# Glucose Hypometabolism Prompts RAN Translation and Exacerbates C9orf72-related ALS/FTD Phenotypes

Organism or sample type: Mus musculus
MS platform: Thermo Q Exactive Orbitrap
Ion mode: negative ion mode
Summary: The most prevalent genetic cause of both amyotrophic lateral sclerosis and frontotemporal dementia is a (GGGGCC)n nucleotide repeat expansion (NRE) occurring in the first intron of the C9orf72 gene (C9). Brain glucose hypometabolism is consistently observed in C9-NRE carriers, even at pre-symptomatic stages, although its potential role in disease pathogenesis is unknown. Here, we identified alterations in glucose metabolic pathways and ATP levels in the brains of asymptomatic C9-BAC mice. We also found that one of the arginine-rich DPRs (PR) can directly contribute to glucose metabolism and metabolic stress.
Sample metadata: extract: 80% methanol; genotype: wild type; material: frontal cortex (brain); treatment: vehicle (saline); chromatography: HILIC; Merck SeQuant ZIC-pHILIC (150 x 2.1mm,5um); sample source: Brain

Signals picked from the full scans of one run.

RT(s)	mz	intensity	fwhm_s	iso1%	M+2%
489	282.084	7.5e5	14	13	-
489	275.122	6.9e5	12	8	-
490	335.143	2.8e6	12	9	1
490	114.056	2.4e6	10	6	-
490	311.098	4.3e5	12	7	-
491	89.047	6.1e5	5	-	-
491	101.024	5.4e5	81	-	-
492	116.035	4.1e5	499	-	-
495	217.083	6.9e5	11	8	-
495	89.046	5.6e5	8	-	-
495	89.001	4.1e5	6	-	-
496	151.061	1.1e6	12	-	-
496	130.087	6.9e5	88	-	-
497	89.024	1.0e8	13	-	-
498	155.001	1.9e6	24	-	-
498	222.134	8.4e5	13	11	-
498	156.963	5.2e5	16	-	-
499	119.035	5.8e6	33	-	-
499	141.017	4.4e6	33	5	1
501	217.003	7.1e5	151	-	-
501	89.047	3.7e5	9	-	-
502	151.026	2.1e7	18	6	1
502	152.002	3.4e6	12	4	5
502	304.035	6.1e5	10	9	3
502	303.060	3.7e5	13	10	-
503	128.035	1.9e7	17	6	1
503	280.068	1.2e6	13	11	-
504	320.062	2.2e6	15	12	2
504	302.051	1.2e6	18	-	-
504	112.051	6.9e5	7	-	-
504	142.998	4.9e5	23	-	-
506	302.000	6.2e5	13	-	-
506	169.017	5.1e5	7	-	-
507	155.001	2.1e6	11	-	-
507	407.175	3.6e5	12	13	-
508	155.009	1.1e6	10	6	4
510	220.119	1.2e6	10	10	-
510	214.021	5.4e5	19	-	-
510	146.082	4.8e5	10	6	-
514	222.134	2.5e6	6	8	-
514	187.072	1.6e6	9	8	1
514	142.998	7.0e5	6	6	-
514	101.024	5.8e5	17	-	-
514	281.107	3.6e5	6	-	-
514	175.024	3.6e5	6	-	-
515	208.119	1.4e6	7	9	-
517	90.027	1.1e6	5	-	-
517	283.078	6.9e5	11	9	-
519	91.003	1.4e6	6	-	-
519	140.986	3.9e5	10	-	-
520	236.004	1.6e6	20	6	2
520	88.004	4.4e5	14	-	-
521	254.015	5.4e6	16	7	2
521	146.966	5.9e5	9	-	-
523	180.066	2.8e6	14	10	-
524	90.027	1.1e6	10	-	-
525	91.003	1.9e6	10	2	1
525	112.985	8.4e5	59	2	-
525	235.953	7.2e5	14	-	-
526	146.046	1.2e6	11	6	-
526	105.019	1.1e6	29	-	-
528	127.001	1.2e6	25	5	-
528	140.986	4.7e5	19	-	-
532	90.027	8.3e5	15	-	-
534	185.022	5.1e6	9	5	1
534	377.048	1.1e6	8	12	2
534	358.987	5.4e5	8	10	6
534	389.049	4.8e5	8	13	-
535	203.019	4.5e6	13	8	1
535	202.012	6.2e5	14	-	-
539	189.040	1.6e6	10	9	1
540	89.024	2.0e7	14	-	-
540	157.036	4.9e5	6	-	-
540	329.018	3.9e5	10	11	5
543	181.072	1.4e6	14	7	-
546	124.991	2.4e7	14	2	4
546	317.018	2.0e6	13	10	4
546	298.956	1.8e6	14	-	-
546	376.933	7.7e5	15	17	13
546	157.036	6.4e5	12	5	-
546	299.007	3.6e5	14	10	6
549	90.027	5.8e5	62	-	-
551	171.066	1.2e6	13	8	-
551	173.056	5.1e5	12	6	-
551	75.009	4.5e5	43	-	-
553	89.024	1.5e7	31	-	-
553	141.017	3.5e6	75	-	-
555	232.979	4.7e5	32	-	-
557	172.958	1.6e6	36	-	-
557	208.934	3.6e5	16	-	-
558	189.004	4.2e5	15	8	-
561	152.996	2.8e6	9	3	-
561	226.996	1.4e6	39	7	33
561	318.931	1.4e6	11	7	2
561	345.022	6.0e5	7	11	10
561	326.961	4.2e5	6	11	-
562	126.905	7.6e6	12	-	-
562	129.019	1.8e6	50	-	-
562	196.028	1.6e6	11	6	5
562	333.059	5.3e5	7	10	-
562	217.029	4.3e5	11	-	-
562	300.921	3.7e5	12	7	-
563	88.040	1.3e6	4	-	-
563	306.968	4.9e5	7	7	-
563	170.997	3.8e5	19	-	-
565	239.077	9.1e5	37	9	-
565	242.051	7.0e5	10	5	-
567	316.116	8.6e6	11	11	2
567	119.035	5.7e6	82	4	-
567	242.080	1.6e6	11	7	-
568	88.040	1.8e7	5	0	-
568	155.001	2.6e6	43	-	-
568	239.115	5.5e5	10	12	-
568	252.066	3.8e5	14	9	-
569	132.030	3.8e6	11	4	1
569	181.029	7.7e5	13	5	5
569	130.051	5.0e5	13	7	-
571	387.164	2.4e6	11	13	2
572	88.040	2.9e7	5	0	-
572	343.050	3.9e5	13	12	-
573	212.065	6.8e5	26	7	-
574	130.062	6.6e7	13	0	-
574	88.040	3.4e7	7	3	-
574	261.131	5.0e6	11	9	1
574	131.065	3.0e6	13	2	-
574	310.125	2.4e6	19	11	-
574	392.201	1.9e6	8	13	-
574	282.033	4.5e5	12	-	-
574	304.078	4.4e5	14	-	-
574	189.088	4.2e5	12	8	-
575	105.019	2.3e6	10	3	-
575	367.104	2.3e6	20	13	3
575	283.029	1.8e6	12	4	3
575	283.113	1.2e6	25	10	-
575	131.059	7.4e5	13	6	-
575	366.108	6.3e5	19	-	-
575	654.339	5.5e5	10	31	-
575	142.998	5.0e5	12	-	-
575	116.071	4.0e5	5	-	-
575	294.993	3.7e5	17	7	-
575	785.408	3.6e5	10	31	-
577	130.057	4.3e5	12	-	-
579	361.007	5.5e5	19	13	7
579	139.984	4.5e5	5	-	-
580	127.051	1.2e6	12	6	-
583	89.024	1.1e7	5	-	-
583	208.039	6.5e5	12	-	-
585	118.051	1.9e7	11	4	1
585	88.040	1.7e7	8	-	-
585	112.051	5.2e6	52	4	-
585	310.078	2.3e6	11	11	3
585	173.009	1.7e6	31	6	-
585	292.067	1.3e6	12	-	-
586	298.114	7.1e6	11	11	2
586	142.998	6.9e5	12	7	-
586	290.088	5.4e5	11	12	-
586	126.031	4.6e5	58	-	-
587	179.056	3.2e6	18	6	1
587	139.984	2.7e6	10	-	-
587	101.024	8.8e5	81	-	-
587	242.051	7.3e5	12	6	-
587	292.016	5.9e5	13	-	-
587	143.035	4.9e5	41	8	-
589	154.062	6.2e6	12	7	-
589	129.019	2.3e6	36	-	-
589	215.032	1.8e6	10	7	32
589	226.996	1.6e6	22	6	31
589	254.015	1.3e6	22	7	2
589	131.046	8.2e5	10	4	-
589	334.125	7.5e5	10	13	-
589	113.024	6.9e5	18	6	-
589	161.045	5.2e5	19	7	-
590	174.040	5.0e5	13	6	-
592	89.024	9.9e6	6	-	-
592	315.093	5.7e5	9	14	4
593	135.030	2.5e7	10	5	1
593	327.056	1.8e6	10	12	3
595	308.995	1.0e6	9	-	-
596	89.024	1.1e7	15	-	-
596	94.980	4.1e5	38	-	-
597	245.043	6.9e6	10	6	2
597	287.052	1.1e6	10	12	2
597	172.958	1.1e6	16	-	-
597	111.020	4.5e5	120	5	-
598	209.030	6.0e5	24	7	-
598	189.004	4.5e5	17	6	-
601	130.087	6.4e5	24	-	-
602	155.001	2.9e6	30	-	-
602	319.026	9.2e5	7	11	6
602	170.997	5.2e5	10	-	-
602	313.112	3.8e5	6	-	-
603	127.051	2.2e6	5	-	-
603	165.040	2.0e6	17	6	4
603	337.088	1.0e6	10	12	-
603	297.972	1.0e6	8	-	-
603	142.998	4.9e5	13	7	-
603	292.058	4.8e5	14	10	-
604	167.021	1.2e6	10	7	-
604	319.078	1.0e6	10	11	-
604	271.004	9.0e5	20	-	-
